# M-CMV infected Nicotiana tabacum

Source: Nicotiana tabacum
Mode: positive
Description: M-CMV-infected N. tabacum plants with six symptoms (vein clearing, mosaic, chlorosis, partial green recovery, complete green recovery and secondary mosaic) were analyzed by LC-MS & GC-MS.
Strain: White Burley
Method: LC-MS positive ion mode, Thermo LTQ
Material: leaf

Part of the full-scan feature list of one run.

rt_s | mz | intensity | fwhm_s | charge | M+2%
33 | 932.2 | 2.1e4 | 2 | - | -
33 | 175.9 | 2.0e4 | 5 | - | -
33 | 546.4 | 2.0e4 | 6 | - | -
33 | 908.3 | 2.0e4 | 2 | - | -
33 | 603.8 | 1.8e4 | 4 | - | -
33 | 282.7 | 1.8e4 | 4 | - | -
33 | 402.8 | 1.7e4 | 4 | - | -
33 | 738.0 | 1.7e4 | 4 | - | -
33 | 552.7 | 1.7e4 | 8 | - | -
33 | 696.7 | 1.7e4 | 8 | - | -
33 | 693.9 | 1.6e4 | 3 | - | -
33 | 296.5 | 1.6e4 | 1 | - | -
33 | 615.1 | 1.6e4 | 5 | - | -
33 | 267.1 | 1.6e4 | 6 | - | -
33 | 778.4 | 1.5e4 | 4 | - | -
33 | 395.2 | 1.5e4 | 3 | - | -
33 | 524.4 | 1.5e4 | 5 | - | -
33 | 434.5 | 1.5e4 | 4 | - | -
33 | 400.9 | 1.4e4 | 6 | - | -
33 | 782.9 | 1.4e4 | 6 | - | -
33 | 462.7 | 1.4e4 | 4 | - | -
33 | 861.6 | 1.4e4 | 7 | - | -
33 | 371.2 | 1.3e4 | 2 | - | -
33 | 848.0 | 1.2e4 | 3 | - | -
33 | 976.9 | 1.2e4 | 7 | - | -
33 | 810.2 | 1.2e4 | 5 | - | -
33 | 433.6 | 1.2e4 | 6 | - | -
33 | 635.7 | 1.1e4 | 5 | - | -
33 | 934.2 | 1.1e4 | 4 | - | -
33 | 508.8 | 9.6e3 | 3 | - | -
33 | 574.2 | 5.5e4 | 2 | - | -
33 | 362.5 | 5.5e4 | 4 | - | -
33 | 363.6 | 5.1e4 | 4 | - | -
33 | 573.0 | 4.7e4 | 6 | - | -
33 | 129.2 | 4.5e4 | 5 | - | -
33 | 198.7 | 4.4e4 | 3 | - | -
33 | 461.0 | 4.2e4 | 2 | - | -
33 | 589.1 | 4.1e4 | 6 | - | -
33 | 559.1 | 3.8e4 | 5 | - | -
33 | 531.0 | 3.8e4 | 5 | - | -
33 | 347.5 | 3.4e4 | 2 | - | -
33 | 203.2 | 3.3e4 | 5 | - | -
33 | 631.6 | 3.3e4 | 3 | - | -
33 | 558.1 | 3.2e4 | 4 | - | -
33 | 732.3 | 3.1e4 | 2 | 1 | -
33 | 576.0 | 3.1e4 | 3 | - | -
33 | 445.8 | 3.0e4 | 4 | - | -
33 | 497.0 | 2.9e4 | 3 | - | -
33 | 416.0 | 2.8e4 | 4 | - | -
33 | 417.7 | 2.7e4 | 4 | - | -
33 | 803.5 | 2.7e4 | 4 | 1 | -
33 | 867.6 | 2.7e4 | 3 | - | -
33 | 532.1 | 2.5e4 | 5 | - | -
33 | 691.6 | 2.5e4 | 4 | - | -
33 | 617.9 | 2.4e4 | 3 | - | -
33 | 659.0 | 2.4e4 | 3 | - | -
33 | 477.2 | 2.4e4 | 5 | - | -
33 | 834.2 | 2.4e4 | 3 | - | -
33 | 577.1 | 2.3e4 | 2 | - | -
33 | 718.1 | 2.3e4 | 4 | - | -
33 | 773.1 | 2.2e4 | 4 | - | -
33 | 502.1 | 2.2e4 | 5 | - | -
33 | 514.0 | 2.2e4 | 5 | - | -
33 | 890.1 | 2.1e4 | 5 | - | -
33 | 545.7 | 2.1e4 | 5 | - | -
33 | 415.2 | 2.1e4 | 6 | - | -
33 | 276.2 | 2.1e4 | 5 | - | -
33 | 615.9 | 2.1e4 | 4 | - | -
33 | 376.3 | 2.1e4 | 5 | - | -
33 | 266.1 | 2.1e4 | 5 | - | -
33 | 646.1 | 2.1e4 | 3 | - | -
33 | 829.2 | 2.0e4 | 3 | - | -
33 | 484.6 | 2.0e4 | 3 | - | -
33 | 710.2 | 2.0e4 | 3 | - | -
33 | 486.9 | 2.0e4 | 6 | - | -
33 | 739.0 | 2.0e4 | 6 | - | -
33 | 912.6 | 2.0e4 | 3 | - | -
33 | 467.7 | 2.0e4 | 3 | - | -
33 | 516.1 | 2.0e4 | 6 | - | -
33 | 904.6 | 1.9e4 | 3 | - | -
33 | 773.9 | 1.9e4 | 4 | - | -
33 | 810.9 | 1.9e4 | 4 | - | -
33 | 647.0 | 1.8e4 | 4 | - | -
33 | 610.4 | 1.8e4 | 5 | - | -
33 | 494.5 | 1.8e4 | 4 | - | -
33 | 832.3 | 1.8e4 | 3 | - | -
33 | 683.2 | 1.8e4 | 6 | - | -
33 | 633.8 | 1.7e4 | 3 | - | -
33 | 791.7 | 1.7e4 | 5 | - | -
33 | 292.7 | 1.6e4 | 4 | - | -
33 | 690.4 | 1.6e4 | 4 | - | -
33 | 465.2 | 1.6e4 | 5 | - | -
33 | 771.9 | 1.6e4 | 3 | - | -
33 | 602.0 | 1.5e4 | 3 | - | -
33 | 479.1 | 1.5e4 | 3 | - | -
33 | 609.5 | 1.5e4 | 6 | - | -
33 | 548.2 | 1.4e4 | 4 | - | -
33 | 518.0 | 1.4e4 | 6 | - | -
33 | 605.8 | 1.4e4 | 3 | - | -
33 | 392.4 | 1.4e4 | 6 | - | -
33 | 736.3 | 1.4e4 | 3 | - | -
33 | 873.9 | 1.3e4 | 6 | - | -
33 | 600.0 | 1.2e4 | 5 | - | -
33 | 438.4 | 1.2e4 | 2 | - | -
33 | 915.2 | 1.2e4 | 5 | - | -
33 | 270.9 | 1.1e4 | 4 | - | -
33 | 796.7 | 1.1e4 | 4 | - | -
33 | 735.3 | 1.1e4 | 4 | - | -
34 | 212.8 | 4.6e4 | 4 | - | -
34 | 575.1 | 3.7e4 | 5 | - | -
34 | 474.2 | 3.7e4 | 5 | - | -
34 | 725.3 | 3.6e4 | 3 | - | -
34 | 582.7 | 3.3e4 | 2 | - | -
34 | 350.8 | 3.3e4 | 6 | - | -
34 | 476.1 | 3.1e4 | 5 | - | -
34 | 262.1 | 3.1e4 | 4 | - | -
34 | 416.9 | 2.8e4 | 4 | - | -
34 | 719.1 | 2.6e4 | 3 | - | -
34 | 360.6 | 2.5e4 | 3 | - | -
34 | 490.0 | 2.4e4 | 3 | - | -
34 | 754.5 | 2.3e4 | 2 | - | -
34 | 817.6 | 2.3e4 | 3 | - | -
34 | 444.3 | 2.3e4 | 5 | - | -
34 | 378.6 | 2.3e4 | 3 | - | -
34 | 446.2 | 2.2e4 | 5 | - | -
34 | 377.7 | 2.0e4 | 6 | - | -
34 | 688.9 | 2.0e4 | 9 | - | -
34 | 277.7 | 2.0e4 | 4 | - | -
34 | 626.0 | 2.0e4 | 4 | - | -
34 | 744.7 | 1.9e4 | 3 | - | -
34 | 758.1 | 1.9e4 | 5 | - | -
34 | 538.9 | 1.9e4 | 7 | - | -
34 | 468.6 | 1.9e4 | 3 | - | -
34 | 390.6 | 1.9e4 | 5 | - | -
34 | 524.9 | 1.9e4 | 3 | - | -
34 | 569.1 | 1.8e4 | 2 | - | -
34 | 439.2 | 1.8e4 | 3 | - | -
34 | 741.0 | 1.7e4 | 4 | - | -
34 | 990.3 | 1.7e4 | 5 | - | -
34 | 662.0 | 1.7e4 | 6 | 1 | -
34 | 476.7 | 1.7e4 | 4 | - | -
34 | 710.8 | 1.6e4 | 5 | - | -
34 | 667.2 | 1.6e4 | 5 | - | -
34 | 518.3 | 1.5e4 | 4 | - | -
34 | 655.9 | 1.5e4 | 9 | - | -
34 | 998.4 | 1.5e4 | 4 | - | -
34 | 844.3 | 1.4e4 | 4 | - | -
34 | 480.2 | 1.3e4 | 5 | - | -
34 | 602.7 | 1.3e4 | 3 | - | -
34 | 447.2 | 1.3e4 | 6 | - | -
34 | 522.2 | 1.3e4 | 3 | - | -
34 | 593.1 | 1.2e4 | 4 | - | -
34 | 869.8 | 1.2e4 | 7 | - | -
34 | 790.1 | 1.2e4 | 4 | - | -
34 | 259.0 | 1.1e4 | 2 | - | -
34 | 216.9 | 5.5e4 | 6 | - | -
34 | 380.0 | 3.6e4 | 3 | - | -
34 | 276.8 | 3.3e4 | 5 | - | -
34 | 505.6 | 2.8e4 | 1 | - | -
34 | 588.3 | 2.5e4 | 4 | - | -
34 | 278.1 | 2.5e4 | 5 | - | -
34 | 639.8 | 2.4e4 | 3 | - | -
34 | 306.6 | 2.0e4 | 3 | - | -
34 | 268.1 | 1.9e4 | 4 | - | -
34 | 797.3 | 1.8e4 | 3 | - | -
34 | 730.7 | 1.6e4 | 6 | - | -
34 | 675.2 | 1.6e4 | 5 | - | -
34 | 948.7 | 1.5e4 | 8 | - | -
34 | 539.4 | 1.5e4 | 4 | - | -
34 | 978.6 | 1.3e4 | 5 | - | -
34 | 681.9 | 1.3e4 | 3 | - | -
34 | 701.2 | 1.3e4 | 4 | - | -
34 | 305.6 | 1.2e4 | 3 | - | -
34 | 925.9 | 1.2e4 | 3 | - | -
34 | 996.1 | 1.1e4 | 3 | - | -
34 | 855.5 | 1.1e4 | 3 | - | -
34 | 665.3 | 1.1e4 | 3 | - | -
34 | 540.4 | 1.1e4 | 5 | - | -
35 | 362.0 | 3.8e4 | 3 | - | -
35 | 280.5 | 3.6e4 | 4 | - | -
35 | 260.9 | 2.7e4 | 6 | - | -
35 | 719.8 | 2.6e4 | 2 | - | -
35 | 590.1 | 2.5e4 | 5 | - | -
35 | 430.9 | 2.4e4 | 3 | - | -
35 | 525.3 | 2.1e4 | 6 | - | -
35 | 661.0 | 2.0e4 | 5 | - | -
35 | 366.5 | 1.8e4 | 6 | - | -
35 | 939.1 | 1.7e4 | 6 | 1 | -
35 | 206.1 | 1.6e4 | 5 | - | -
35 | 966.7 | 1.6e4 | 7 | - | -
35 | 432.8 | 1.6e4 | 4 | - | -
35 | 812.8 | 1.5e4 | 6 | - | -
35 | 523.5 | 1.4e4 | 5 | - | -
35 | 614.1 | 1.4e4 | 3 | - | -
35 | 919.7 | 1.3e4 | 4 | 1 | -
35 | 644.9 | 1.3e4 | 3 | - | -
35 | 595.9 | 1.2e4 | 5 | - | -
35 | 820.0 | 1.2e4 | 3 | - | -
35 | 428.3 | 1.1e4 | 5 | - | -
35 | 707.3 | 1.1e4 | 3 | - | -
